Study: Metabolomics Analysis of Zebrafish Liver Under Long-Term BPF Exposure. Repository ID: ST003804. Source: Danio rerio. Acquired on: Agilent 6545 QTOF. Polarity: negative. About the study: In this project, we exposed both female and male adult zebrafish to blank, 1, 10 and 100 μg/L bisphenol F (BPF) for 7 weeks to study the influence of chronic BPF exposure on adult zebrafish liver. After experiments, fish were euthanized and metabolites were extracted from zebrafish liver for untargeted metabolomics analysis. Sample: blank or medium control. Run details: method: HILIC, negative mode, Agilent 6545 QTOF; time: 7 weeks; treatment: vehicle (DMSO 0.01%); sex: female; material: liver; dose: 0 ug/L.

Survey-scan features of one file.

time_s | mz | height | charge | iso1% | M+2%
301 | 97.0 | 1.6e3 | - | - | -
301 | 304.1 | 8.2e2 | - | - | -
303 | 173.1 | 1.1e3 | - | - | -
304 | 283.3 | 9.3e2 | - | - | -
306 | 97.0 | 1.5e4 | - | - | -
306 | 99.0 | 4.5e3 | - | - | -
306 | 138.0 | 1.7e3 | - | - | -
306 | 131.0 | 1.3e3 | - | - | -
306 | 134.9 | 1.1e3 | - | - | -
306 | 132.9 | 8.4e2 | - | - | -
306 | 195.8 | 7.9e2 | - | - | -
307 | 208.9 | 2.4e4 | 1 | 7 | -
307 | 227.0 | 9.1e3 | 1 | 6 | -
307 | 229.0 | 3.0e3 | - | - | -
307 | 212.0 | 1.0e3 | - | - | -
307 | 197.8 | 9.2e2 | - | - | -
308 | 210.9 | 9.0e3 | 1 | 11 | 6
308 | 286.9 | 2.9e3 | - | - | -
308 | 288.9 | 1.3e3 | - | - | -
308 | 312.9 | 1.1e3 | - | - | -
308 | 330.9 | 9.4e2 | - | - | -
308 | 308.1 | 8.1e2 | - | - | -
308 | 211.9 | 8.0e2 | - | - | -
308 | 255.8 | 7.7e2 | - | - | -
310 | 284.9 | 7.9e2 | - | - | -
311 | 111.0 | 3.9e3 | - | - | -
311 | 123.9 | 7.7e2 | - | - | -
312 | 167.0 | 2.6e3 | - | - | -
312 | 292.1 | 1.9e3 | - | - | -
313 | 81.0 | 1.6e3 | - | - | -
316 | 135.0 | 4.2e3 | - | - | -
316 | 391.0 | 7.9e2 | - | - | -
317 | 338.1 | 1.9e3 | - | - | -
317 | 129.0 | 1.6e3 | - | - | -
317 | 512.1 | 1.5e3 | - | - | -
317 | 250.1 | 9.4e2 | - | - | -
318 | 337.9 | 1.8e3 | - | - | -
319 | 244.1 | 1.0e3 | - | - | -
319 | 335.9 | 9.9e2 | - | - | -
320 | 310.1 | 2.3e3 | 1 | 14 | -
320 | 174.5 | 7.6e2 | - | - | -
321 | 194.9 | 1.6e3 | - | - | -
321 | 292.9 | 1.5e3 | 1 | 24 | -
322 | 189.0 | 8.9e2 | - | - | -
322 | 475.8 | 7.5e2 | - | - | -
323 | 180.1 | 4.5e3 | 1 | 10 | -
323 | 354.0 | 3.0e3 | 1 | 18 | -
323 | 222.1 | 9.4e2 | - | - | -
324 | 101.0 | 1.4e3 | - | - | -
324 | 272.1 | 1.0e3 | - | - | -
325 | 173.0 | 2.4e3 | - | - | -
325 | 135.9 | 1.6e3 | - | - | -
326 | 316.0 | 1.7e3 | - | - | -
326 | 154.9 | 1.3e3 | - | - | -
327 | 153.0 | 9.4e2 | - | - | -
327 | 174.0 | 8.9e2 | - | - | -
327 | 171.0 | 8.1e2 | - | - | -
328 | 474.8 | 2.2e3 | - | - | -
328 | 97.0 | 1.5e3 | - | - | -
328 | 370.9 | 8.7e2 | - | - | -
329 | 232.9 | 2.4e3 | - | - | -
329 | 414.9 | 1.8e3 | - | - | -
329 | 338.9 | 7.5e2 | - | - | -
330 | 165.0 | 5.8e3 | - | - | -
330 | 336.9 | 3.8e3 | - | - | -
330 | 283.2 | 7.8e2 | - | - | -
331 | 310.9 | 2.0e3 | 1 | 25 | -
331 | 396.9 | 1.4e3 | - | - | -
331 | 127.1 | 1.0e3 | - | - | -
332 | 173.0 | 8.2e3 | - | - | -
332 | 287.1 | 1.6e3 | - | - | -
333 | 211.0 | 9.3e2 | - | - | -
334 | 102.1 | 1.4e3 | - | - | -
334 | 366.1 | 1.0e3 | - | - | -
335 | 317.0 | 1.9e3 | - | - | -
335 | 239.0 | 1.7e3 | - | - | -
335 | 335.0 | 1.5e3 | - | - | -
335 | 309.0 | 9.1e2 | - | - | -
336 | 135.0 | 9.9e3 | 1 | 4 | -
336 | 191.1 | 1.5e3 | - | - | -
337 | 216.1 | 9.8e2 | - | - | -
339 | 361.0 | 4.5e3 | 1 | 17 | 9
339 | 360.0 | 1.1e3 | - | - | -
339 | 215.0 | 1.1e3 | - | - | -
339 | 283.0 | 1.0e3 | - | - | -
339 | 439.0 | 7.6e2 | - | - | -
340 | 154.0 | 3.0e3 | - | - | -
340 | 167.0 | 2.8e3 | - | - | -
340 | 113.0 | 1.2e3 | - | - | -
340 | 161.0 | 1.0e3 | - | - | -
340 | 367.1 | 9.9e2 | - | - | -
340 | 101.0 | 9.2e2 | - | - | -
340 | 143.0 | 7.9e2 | - | - | -
341 | 89.0 | 4.2e3 | - | - | -
342 | 278.1 | 2.3e3 | 1 | 12 | -
343 | 283.3 | 9.3e2 | - | - | -
343 | 383.1 | 7.4e2 | - | - | -
345 | 403.0 | 1.4e4 | - | - | -
345 | 391.1 | 3.5e3 | 1 | 14 | -
345 | 99.0 | 2.1e3 | - | - | -
